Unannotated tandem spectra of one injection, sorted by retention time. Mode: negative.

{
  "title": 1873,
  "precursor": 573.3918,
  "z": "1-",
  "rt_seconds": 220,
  "mz": [78.958, 152.995, 163.144, 224.070, 277.123, 288.293, 301.702, 345.376, 497.211, 513.369],
  "h": [12, 10, 7, 9, 9, 100, 14, 7, 6, 20]
}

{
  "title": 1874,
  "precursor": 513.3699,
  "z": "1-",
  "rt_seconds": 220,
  "mz": [78.958, 94.907, 168.043, 180.936, 224.070, 242.081, 288.293, 392.992, 396.144, 513.375],
  "h": [7, 2, 3, 2, 9, 3, 100, 2, 3, 5]
}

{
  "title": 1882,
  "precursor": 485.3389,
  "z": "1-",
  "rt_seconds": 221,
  "mz": [78.958, 140.011, 196.038, 214.049, 288.293, 485.337],
  "h": [6, 3, 11, 2, 100, 7]
}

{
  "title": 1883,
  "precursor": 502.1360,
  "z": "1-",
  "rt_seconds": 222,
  "mz": [60.927, 125.872, 126.880, 141.867, 155.884, 157.862, 159.879, 168.891, 429.106, 502.137],
  "h": [2, 67, 29, 12, 7, 11, 3, 9, 100, 2]
}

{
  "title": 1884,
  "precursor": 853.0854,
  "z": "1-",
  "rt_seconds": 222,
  "mz": [213.015, 253.991, 714.167, 853.087],
  "h": [19, 11, 11, 100]
}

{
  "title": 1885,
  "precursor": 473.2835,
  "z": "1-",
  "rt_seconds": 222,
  "mz": [60.932, 125.872, 127.869, 156.895, 205.159, 215.021, 215.047, 301.706, 457.255, 473.283],
  "h": [2, 3, 1, 1, 4, 10, 2, 1, 2, 100]
}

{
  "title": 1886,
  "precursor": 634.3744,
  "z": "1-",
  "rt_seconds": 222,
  "mz": [60.927, 60.930, 78.958, 215.007, 215.034, 224.070, 226.020, 349.230, 349.275, 574.350],
  "h": [9, 5, 8, 46, 23, 11, 5, 8, 100, 17]
}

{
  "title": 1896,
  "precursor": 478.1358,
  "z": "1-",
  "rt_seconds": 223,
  "mz": [78.958, 125.873, 140.011, 196.038, 214.050, 281.249, 405.107],
  "h": [6, 6, 4, 11, 2, 100, 10]
}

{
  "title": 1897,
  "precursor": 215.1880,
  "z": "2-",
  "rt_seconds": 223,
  "mz": [60.829, 125.873, 128.995, 153.128, 157.862, 159.042, 166.992, 182.859, 194.987, 195.007],
  "h": [16, 100, 15, 15, 27, 17, 40, 92, 64, 19]
}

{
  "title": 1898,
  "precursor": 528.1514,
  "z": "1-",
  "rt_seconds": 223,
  "mz": [125.872, 126.880, 127.869, 128.878, 141.867, 155.883, 157.863, 159.860, 168.892, 455.120],
  "h": [53, 29, 20, 10, 13, 6, 15, 4, 11, 100]
}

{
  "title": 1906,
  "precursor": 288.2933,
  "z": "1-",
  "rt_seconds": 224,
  "mz": [60.926, 240.990, 267.992, 268.982, 288.293],
  "h": [1, 1, 1, 1, 100]
}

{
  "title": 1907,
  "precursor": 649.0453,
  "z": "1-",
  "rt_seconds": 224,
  "mz": [213.015, 215.164, 215.191, 301.706, 347.012, 387.024, 435.023, 580.050, 629.033, 649.045],
  "h": [4, 8, 11, 3, 2, 2, 22, 3, 3, 100]
}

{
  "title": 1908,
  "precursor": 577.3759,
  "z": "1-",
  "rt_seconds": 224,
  "mz": [71.013, 75.008, 78.958, 85.029, 113.023, 215.134, 215.165, 215.200, 301.712, 577.376],
  "h": [12, 36, 23, 46, 40, 15, 67, 15, 11, 100]
}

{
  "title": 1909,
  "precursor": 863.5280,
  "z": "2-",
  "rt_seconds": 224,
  "mz": [128.831, 136.507, 215.023, 215.049, 228.484, 236.408, 435.020, 453.803, 580.044, 1070.185],
  "h": [8, 8, 48, 100, 11, 9, 25, 11, 11, 9]
}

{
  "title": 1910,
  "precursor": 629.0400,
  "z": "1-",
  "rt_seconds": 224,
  "mz": [60.928, 113.086, 130.880, 215.020, 215.046, 301.711, 306.062, 629.039],
  "h": [3, 2, 1, 18, 7, 2, 1, 100]
}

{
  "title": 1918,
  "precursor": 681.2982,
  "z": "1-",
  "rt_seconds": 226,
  "mz": [78.958, 143.011, 213.014, 271.289, 285.130, 301.703, 452.037, 453.033, 653.300, 681.296],
  "h": [85, 34, 74, 13, 13, 24, 59, 100, 23, 56]
}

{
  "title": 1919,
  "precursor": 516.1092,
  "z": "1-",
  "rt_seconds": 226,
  "mz": [125.872, 126.880, 127.870, 128.878, 143.865, 159.860, 405.106, 407.104, 478.138, 480.133],
  "h": [23, 8, 48, 13, 7, 8, 61, 100, 8, 18]
}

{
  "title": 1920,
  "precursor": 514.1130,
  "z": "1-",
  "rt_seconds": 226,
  "mz": [125.872, 126.880, 141.867, 155.883, 157.862, 168.891, 288.293, 289.296, 405.107, 478.135],
  "h": [42, 12, 9, 9, 9, 6, 56, 18, 100, 14]
}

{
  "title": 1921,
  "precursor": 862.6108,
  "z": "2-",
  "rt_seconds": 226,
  "mz": [60.723, 60.726, 157.469, 183.977, 213.015, 216.172, 216.199, 333.647, 636.211, 827.928],
  "h": [33, 24, 14, 15, 32, 100, 54, 16, 20, 15]
}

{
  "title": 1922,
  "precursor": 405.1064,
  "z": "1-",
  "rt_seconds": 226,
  "mz": [125.872, 126.880, 157.863, 216.162, 216.189, 269.250, 279.234, 364.994, 385.004, 405.106],
  "h": [22, 65, 4, 6, 3, 5, 2, 3, 3, 100]
}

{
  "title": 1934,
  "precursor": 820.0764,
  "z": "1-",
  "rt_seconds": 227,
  "mz": [60.925, 78.015, 227.937, 269.017, 329.877, 754.535, 820.083],
  "h": [29, 11, 12, 12, 13, 12, 100]
}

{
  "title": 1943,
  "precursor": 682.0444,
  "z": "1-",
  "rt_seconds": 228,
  "mz": [60.927, 78.958, 143.011, 213.015, 239.010, 452.034, 453.033, 650.054, 653.302, 682.041],
  "h": [10, 21, 18, 34, 5, 4, 100, 7, 5, 51]
}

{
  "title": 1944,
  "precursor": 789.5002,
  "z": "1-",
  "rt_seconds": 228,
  "mz": [96.959, 216.203, 216.229, 275.202, 277.219, 437.152, 513.282, 789.503],
  "h": [13, 34, 51, 100, 15, 9, 9, 76]
}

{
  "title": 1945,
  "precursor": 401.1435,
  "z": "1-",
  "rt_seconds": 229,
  "mz": [99.925, 100.933, 115.920, 116.928, 301.703, 320.996, 341.004, 361.002, 380.993, 401.142],
  "h": [100, 21, 31, 48, 9, 5, 6, 7, 5, 12]
}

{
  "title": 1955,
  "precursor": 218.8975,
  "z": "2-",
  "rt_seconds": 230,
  "mz": [60.775, 160.842, 170.987, 174.990, 175.037, 178.992, 190.992, 198.982, 199.000, 215.718],
  "h": [15, 73, 24, 64, 24, 51, 24, 39, 51, 100]
}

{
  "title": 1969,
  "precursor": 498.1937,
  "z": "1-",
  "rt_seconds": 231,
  "mz": [103.920, 146.974, 155.043, 164.932, 190.965, 217.920, 219.845, 279.234, 381.176, 425.168],
  "h": [18, 94, 11, 13, 100, 27, 62, 28, 60, 20]
}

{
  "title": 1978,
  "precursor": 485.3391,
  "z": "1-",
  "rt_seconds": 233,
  "mz": [60.927, 78.958, 96.959, 140.011, 196.038, 288.293],
  "h": [2, 5, 2, 4, 11, 100]
}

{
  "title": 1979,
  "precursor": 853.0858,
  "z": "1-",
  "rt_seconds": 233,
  "mz": [65.901, 213.014, 215.899, 215.926, 363.101, 400.247, 500.783, 543.308, 671.016, 853.089],
  "h": [12, 31, 60, 58, 13, 13, 11, 11, 12, 100]
}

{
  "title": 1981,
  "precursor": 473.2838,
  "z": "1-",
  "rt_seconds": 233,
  "mz": [125.872, 126.135, 127.869, 205.160, 329.021, 389.128, 412.986, 457.253, 458.249, 473.284],
  "h": [2, 1, 1, 5, 1, 1, 1, 2, 1, 100]
}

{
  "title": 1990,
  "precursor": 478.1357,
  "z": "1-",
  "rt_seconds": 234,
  "mz": [125.872, 126.880, 141.868, 155.883, 157.862, 168.891, 197.894, 281.249, 405.106, 478.135],
  "h": [58, 22, 10, 6, 6, 8, 2, 21, 100, 3]
}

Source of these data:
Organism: Danio rerio
Acquired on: Thermo Q Exactive HF-X Orbitrap
Study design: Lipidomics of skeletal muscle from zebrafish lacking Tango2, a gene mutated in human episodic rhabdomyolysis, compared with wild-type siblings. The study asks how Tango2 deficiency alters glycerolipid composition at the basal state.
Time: 4 weeks
Genotype: wild type
Material: muscle
Method: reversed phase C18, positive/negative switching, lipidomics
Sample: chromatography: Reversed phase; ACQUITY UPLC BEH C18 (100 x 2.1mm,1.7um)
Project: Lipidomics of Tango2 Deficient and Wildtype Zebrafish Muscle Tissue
